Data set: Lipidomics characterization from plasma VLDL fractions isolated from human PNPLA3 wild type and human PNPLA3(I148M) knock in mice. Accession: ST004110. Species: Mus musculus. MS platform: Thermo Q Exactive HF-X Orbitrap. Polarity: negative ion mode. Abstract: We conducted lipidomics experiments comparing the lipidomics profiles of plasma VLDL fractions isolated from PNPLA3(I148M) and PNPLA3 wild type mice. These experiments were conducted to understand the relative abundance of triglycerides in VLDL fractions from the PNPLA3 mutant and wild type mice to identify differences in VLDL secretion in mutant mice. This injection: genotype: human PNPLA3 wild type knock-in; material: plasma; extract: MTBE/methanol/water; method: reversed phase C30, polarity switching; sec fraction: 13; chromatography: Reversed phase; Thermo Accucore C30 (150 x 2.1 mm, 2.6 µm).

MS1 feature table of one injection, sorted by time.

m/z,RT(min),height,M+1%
652.8286,12.06,8.7e4,-
538.9267,12.08,1.2e5,-
253.1447,12.08,9.4e4,-
642.8068,12.08,8.6e4,-
699.6191,12.08,7.5e4,-
301.5245,12.08,5.6e4,-
249.9636,12.10,1.2e5,-
624.8599,12.11,8.9e4,-
362.8763,12.11,6.9e4,-
747.5693,12.13,1.7e5,52
236.9298,12.13,9.7e4,-
799.6102,12.14,1.7e5,-
610.8432,12.14,7.7e4,-
634.8814,12.16,6.2e4,-
393.9437,12.16,5.2e4,-
224.9653,12.17,1.5e5,-
720.5910,12.17,1.4e5,-
728.6033,12.19,6.8e4,-
436.9779,12.19,5.8e4,-
701.5860,12.20,1.3e5,-
812.6286,12.20,1.3e5,-
534.9304,12.20,1.2e5,-
528.8144,12.20,1.2e5,-
397.3692,12.20,1.1e5,-
510.8658,12.20,1.1e5,-
287.0986,12.20,9.0e4,-
290.1197,12.20,8.3e4,-
474.9077,12.22,1.5e5,-
526.8169,12.22,1.5e5,-
542.8303,12.22,1.4e5,-
454.9012,12.22,1.2e5,-
544.8522,12.22,1.1e5,-
622.7964,12.22,8.8e4,-
480.9610,12.23,2.1e5,-
568.8916,12.23,1.9e5,-
534.8672,12.23,1.8e5,-
590.8327,12.23,1.6e5,-
427.9716,12.23,1.5e5,-
602.8524,12.23,1.3e5,-
474.9331,12.23,1.2e5,-
253.1447,12.23,1.1e5,-
413.0908,12.23,1.1e5,-
462.8889,12.23,1.1e5,-
507.2078,12.23,1.1e5,-
262.9896,12.23,1.0e5,-
424.9339,12.23,1.0e5,-
576.8162,12.23,9.9e4,-
250.9641,12.23,5.6e4,-
458.9560,12.25,1.3e5,-
357.0646,12.25,1.2e5,-
342.0534,12.25,1.1e5,-
483.9610,12.25,1.0e5,-
426.9307,12.25,5.7e4,-
532.9318,12.26,1.6e5,-
496.8502,12.26,1.2e5,-
688.9583,12.26,1.1e5,-
483.4430,12.26,8.6e4,-
219.0984,12.26,7.0e4,-
508.8693,12.28,1.9e5,-
470.9136,12.28,1.9e5,-
566.8928,12.28,1.5e5,-
600.8539,12.28,1.2e5,-
918.6156,12.28,1.2e5,-
425.4004,12.28,1.2e5,-
267.0680,12.28,1.1e5,-
369.1031,12.28,1.1e5,-
558.8685,12.28,1.1e5,-
358.0862,12.28,9.8e4,-
488.8622,12.28,9.7e4,-
488.9490,12.28,8.9e4,-
236.1056,12.28,8.7e4,-
528.9381,12.28,8.1e4,-
574.8198,12.29,1.9e5,-
564.8955,12.29,1.6e5,-
540.8336,12.29,1.4e5,-
770.9620,12.29,1.3e5,-
453.4318,12.29,1.1e5,-
249.1186,12.29,1.1e5,-
598.8573,12.29,1.0e5,-
485.9581,12.29,8.9e4,-
481.4634,12.29,8.7e4,-
524.9076,12.29,8.5e4,-
344.0909,12.29,8.4e4,-
510.8905,12.29,7.5e4,-
557.8745,12.29,5.9e4,-
504.8756,12.31,1.8e5,-
530.9345,12.31,1.7e5,-
570.8256,12.31,1.3e5,-
620.7993,12.31,1.1e5,-
383.3534,12.31,1.0e5,-
411.3852,12.31,9.7e4,-
844.9489,12.31,9.7e4,-
247.7945,12.31,8.4e4,-
448.9968,12.31,8.4e4,-
436.9523,12.31,8.3e4,-
414.1249,12.31,8.2e4,-
555.4987,12.31,8.1e4,-
278.1111,12.31,8.0e4,-
407.1692,12.31,7.9e4,-
527.4672,12.31,7.8e4,-
385.1345,12.31,6.7e4,-
574.7958,12.31,6.7e4,-
422.9368,12.32,1.3e5,-
538.8370,12.32,1.2e5,-
524.8202,12.32,1.1e5,-
455.4113,12.32,1.1e5,-
727.6017,12.32,9.7e4,-
209.1542,12.32,9.1e4,-
499.4363,12.32,7.3e4,-
495.4788,12.32,5.0e4,-
722.6183,12.33,1.4e5,-
208.0726,12.33,1.2e5,-
455.1519,12.33,1.2e5,-
372.1271,12.33,7.7e4,-
230.0415,12.33,7.0e4,-
638.8136,12.33,5.9e4,-
793.6300,12.35,1.2e5,-
690.9559,12.35,1.1e5,-
243.0605,12.35,1.0e5,-
218.0781,12.35,7.1e4,-
249.9638,12.37,1.6e5,-
876.5236,12.37,1.2e5,-
300.0816,12.37,1.0e5,-
590.8977,12.37,9.4e4,-
640.8109,12.37,8.6e4,-
228.9053,12.37,7.5e4,-
287.0693,12.37,7.2e4,-
582.9090,12.38,1.3e5,-
355.0872,12.38,9.9e4,-
573.8919,12.38,5.7e4,-
552.9426,12.39,1.2e5,-
317.0968,12.39,1.1e5,-
237.0757,12.39,9.0e4,-
280.0900,12.39,7.4e4,-
610.8429,12.39,7.1e4,-
642.8069,12.39,6.4e4,-
331.1127,12.41,6.2e4,-
634.8817,12.42,1.0e5,-
616.8702,12.42,8.7e4,-
735.5828,12.42,7.2e4,-
225.8970,12.42,7.0e4,-
231.0484,12.42,5.6e4,-
562.8747,12.44,1.9e5,-
294.9538,12.45,7.1e4,-
339.9045,12.47,1.3e5,-
762.5094,12.47,1.2e5,-
357.1167,12.50,8.4e4,-
303.9140,12.51,1.3e5,-
249.1200,12.53,9.4e4,-
376.0681,12.53,5.9e4,-
249.0102,12.54,1.3e5,-
249.9639,12.54,1.2e5,-
403.0932,12.54,8.2e4,-
304.9144,12.54,7.5e4,-
346.9975,12.59,5.8e4,-
735.5824,12.62,6.9e4,-
344.0908,12.62,5.6e4,-
300.0821,12.62,5.5e4,-
701.5855,12.63,6.9e4,-
200.9189,12.63,6.0e4,-
756.9449,12.65,1.0e5,-
514.8939,12.65,9.3e4,-
610.8426,12.65,8.1e4,-
852.5762,12.66,1.4e5,-
457.1670,12.66,5.2e4,-
384.9484,12.68,8.4e4,-
640.8107,12.72,6.9e4,-
649.5535,12.74,1.5e5,-
348.8596,12.74,1.3e5,-
249.1162,12.74,9.1e4,-
280.0899,12.75,8.0e4,-
227.0281,12.75,6.0e4,-
414.1247,12.75,5.2e4,-
248.7303,12.77,1.3e5,-
838.9487,12.78,1.0e5,-
249.2142,12.78,9.6e4,-
357.1166,12.78,8.9e4,-
287.0984,12.78,7.9e4,-
688.9581,12.79,9.5e4,-
249.1205,12.79,7.9e4,-
253.1447,12.79,6.9e4,-
814.6021,12.79,6.8e4,-
362.9414,12.79,6.7e4,-
576.8827,12.79,5.7e4,-
218.0781,12.81,7.5e4,-
486.9525,12.81,6.3e4,-
540.9240,12.81,6.2e4,-
458.8945,12.82,6.8e4,-
871.5523,12.82,6.4e4,-
710.6509,12.82,5.0e4,-
472.9362,12.84,7.8e4,-
290.1194,12.85,7.2e4,-
278.1111,12.85,7.1e4,-
467.4477,12.85,5.4e4,-
770.9615,12.87,5.5e4,-
262.9896,12.90,8.2e4,-
397.3688,12.90,7.2e4,-
229.1084,12.90,4.9e4,-
304.9143,12.91,1.2e5,-
248.8292,12.91,9.7e4,-
